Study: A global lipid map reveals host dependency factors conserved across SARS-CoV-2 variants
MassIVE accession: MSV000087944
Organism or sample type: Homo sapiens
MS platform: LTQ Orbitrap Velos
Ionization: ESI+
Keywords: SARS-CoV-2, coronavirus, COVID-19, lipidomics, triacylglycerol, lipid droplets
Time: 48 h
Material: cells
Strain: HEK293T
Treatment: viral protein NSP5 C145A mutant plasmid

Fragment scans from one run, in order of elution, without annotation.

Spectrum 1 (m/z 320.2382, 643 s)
	320.2375 (100)
	196.1119 (1)

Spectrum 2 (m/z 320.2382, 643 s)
	302.3270 (100)
	264.2940 (80)
	196.2045 (59)
	306.3338 (57)
	197.1205 (56)
	224.2375 (32)
	278.3451 (32)
	303.2389 (30)
	236.2054 (29)
	121.1266 (28)

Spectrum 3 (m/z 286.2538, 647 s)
	286.2532 (100)
	240.2319 (1)

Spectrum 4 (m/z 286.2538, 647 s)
	268.3178 (100)
	240.2646 (51)
	267.3265 (40)
	187.0249 (27)
	216.1668 (20)
	226.2540 (18)
	276.8714 (17)
	244.1631 (16)
	189.2149 (15)
	278.1004 (14)

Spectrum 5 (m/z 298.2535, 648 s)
	298.2532 (100)
	297.2455 (17)
	297.2196 (9)
	298.1603 (9)
	298.3084 (6)
	298.0746 (4)
	297.1498 (2)
	298.2769 (2)
	298.1245 (1)
	297.0658 (1)

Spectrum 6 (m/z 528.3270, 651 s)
	131.0370 (100)
	225.1364 (78)
	405.2352 (77)
	209.1221 (72)
	301.1511 (64)
	197.0758 (45)
	509.4366 (38)
	329.1881 (26)
	510.3862 (19)
	251.1638 (13)

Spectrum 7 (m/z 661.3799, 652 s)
	643.5421 (100)
	603.4636 (77)
	642.8060 (28)
	359.2833 (19)
	617.5223 (16)
	625.6738 (14)
	357.2237 (14)
	629.4993 (14)
	602.7234 (13)
	615.5605 (11)

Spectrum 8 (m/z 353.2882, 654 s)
	335.3265 (100)
	303.3427 (47)
	95.0876 (29)
	109.0804 (26)
	123.1068 (25)
	317.3351 (20)
	191.1533 (16)
	137.0103 (15)
	179.1680 (15)
	297.1510 (14)

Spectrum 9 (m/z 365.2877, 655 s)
	347.3613 (100)
	315.3356 (40)
	346.3088 (32)
	309.2520 (17)
	191.2254 (16)
	163.1511 (15)
	205.1970 (13)
	269.2858 (12)
	219.1926 (12)
	151.1347 (12)

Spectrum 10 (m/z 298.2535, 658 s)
	298.2534 (100)
	167.9942 (1)

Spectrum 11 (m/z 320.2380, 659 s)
	320.2377 (100)
	196.1129 (1)
	264.1747 (1)

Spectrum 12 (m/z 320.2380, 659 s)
	302.3637 (100)
	278.2208 (66)
	264.2895 (53)
	249.2078 (46)
	221.2731 (35)
	303.3038 (30)
	197.1487 (29)
	277.2937 (28)
	222.2826 (28)
	301.2880 (28)

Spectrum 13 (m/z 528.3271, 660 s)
	209.0698 (100)
	405.2019 (62)
	131.0121 (38)
	225.0787 (38)
	329.1275 (22)
	301.1417 (20)
	251.1072 (17)
	197.0527 (14)
	509.3807 (12)
	519.0409 (8)

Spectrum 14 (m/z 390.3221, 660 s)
	373.2303 (100)
	283.2794 (36)
	372.1219 (24)
	358.2914 (8)
	354.3281 (2)
	362.4230 (2)
	344.3090 (1)
	305.3602 (1)
	334.2001 (1)
	348.3353 (1)

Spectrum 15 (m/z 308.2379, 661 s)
	252.1832 (100)
	266.2856 (83)
	251.1856 (54)
	237.2547 (53)
	265.2055 (48)
	218.1386 (48)
	209.2090 (46)
	238.2225 (45)
	176.1953 (40)
	290.2259 (38)

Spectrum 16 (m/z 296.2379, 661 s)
	225.1804 (100)
	278.1474 (77)
	239.1754 (76)
	199.1551 (54)
	213.2076 (52)
	254.2919 (51)
	211.1891 (38)
	240.2168 (35)
	226.2203 (31)
	171.1901 (25)

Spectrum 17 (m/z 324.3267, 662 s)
	324.3267 (100)
	242.2485 (23)

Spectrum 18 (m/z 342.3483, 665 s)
	324.3213 (100)
	260.2650 (20)
	310.9159 (19)
	300.2551 (17)
	190.1917 (16)
	204.0967 (14)
	286.1952 (11)
	158.1359 (10)
	313.3419 (10)
	218.2477 (8)

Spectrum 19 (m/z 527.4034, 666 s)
	519.0489 (100)
	392.7437 (28)
	510.5595 (23)
	518.2830 (15)
	384.2392 (10)
	377.7865 (9)
	355.8030 (9)
	393.3565 (8)
	475.1223 (7)
	341.4025 (6)

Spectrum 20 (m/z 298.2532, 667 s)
	298.2539 (100)
	297.2794 (21)
	298.1602 (8)
	297.2423 (8)
	298.2823 (6)
	297.2201 (5)
	298.0816 (2)
	297.1515 (1)
	298.3052 (1)
	298.3161 (1)

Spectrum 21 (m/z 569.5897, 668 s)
	551.4999 (100)
	511.3927 (16)
	487.3141 (11)
	533.5398 (10)
	552.5350 (8)
	509.4352 (6)
	523.5219 (5)
	488.4230 (4)
	537.3350 (4)
	517.5589 (4)

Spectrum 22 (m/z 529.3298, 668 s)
	105.0700 (100)
	106.0733 (19)
	511.4009 (9)
	209.1328 (8)
	131.0857 (4)
	210.1360 (3)
	477.4169 (2)
	329.1915 (2)
	251.1431 (1)
	225.1283 (1)

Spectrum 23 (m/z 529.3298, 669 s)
	511.4896 (100)
	131.1533 (92)
	225.0832 (65)
	405.2516 (54)
	519.9832 (50)
	209.1414 (48)
	301.1929 (43)
	197.0821 (41)
	251.1432 (38)
	406.2942 (35)

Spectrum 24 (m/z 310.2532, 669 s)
	310.2533 (100)
	228.2323 (1)

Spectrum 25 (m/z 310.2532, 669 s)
	293.3228 (100)
	275.2775 (58)
	292.3588 (17)
	226.2395 (16)
	199.2423 (14)
	227.1622 (14)
	177.0931 (14)
	239.1713 (13)
	253.1876 (12)
	228.2704 (10)

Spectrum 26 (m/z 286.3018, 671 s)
	259.8600 (100)
	239.1915 (75)
	202.1742 (69)
	182.1549 (60)
	267.3017 (46)
	213.1314 (43)
	130.1159 (39)
	102.0961 (19)
	142.1125 (18)
	270.2852 (8)

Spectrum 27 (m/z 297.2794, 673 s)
	297.2795 (100)
	296.2379 (44)
	297.2455 (6)
	297.2197 (6)
	296.1448 (3)
	296.3304 (2)
	297.3292 (2)
	297.1508 (1)
	296.2942 (1)
	296.2142 (1)

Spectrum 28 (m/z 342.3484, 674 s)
	324.3189 (100)
	272.3423 (25)
	325.3745 (22)
	286.3340 (19)
	111.1245 (13)
	314.3418 (12)
	246.2748 (12)
	226.2577 (12)
	244.2982 (12)
	258.2960 (11)

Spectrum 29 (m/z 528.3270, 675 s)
	131.0054 (100)
	251.1207 (57)
	301.1268 (56)
	225.0904 (56)
	405.2142 (51)
	197.0503 (37)
	509.3658 (15)
	207.0879 (14)
	510.3610 (12)
	329.1777 (10)

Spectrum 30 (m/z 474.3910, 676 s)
	457.2975 (100)
	456.4023 (70)
	455.4211 (28)
	446.3813 (14)
	432.3287 (12)
	387.3357 (12)
	416.2935 (10)
	307.2845 (9)
	306.2538 (8)
	418.4159 (7)
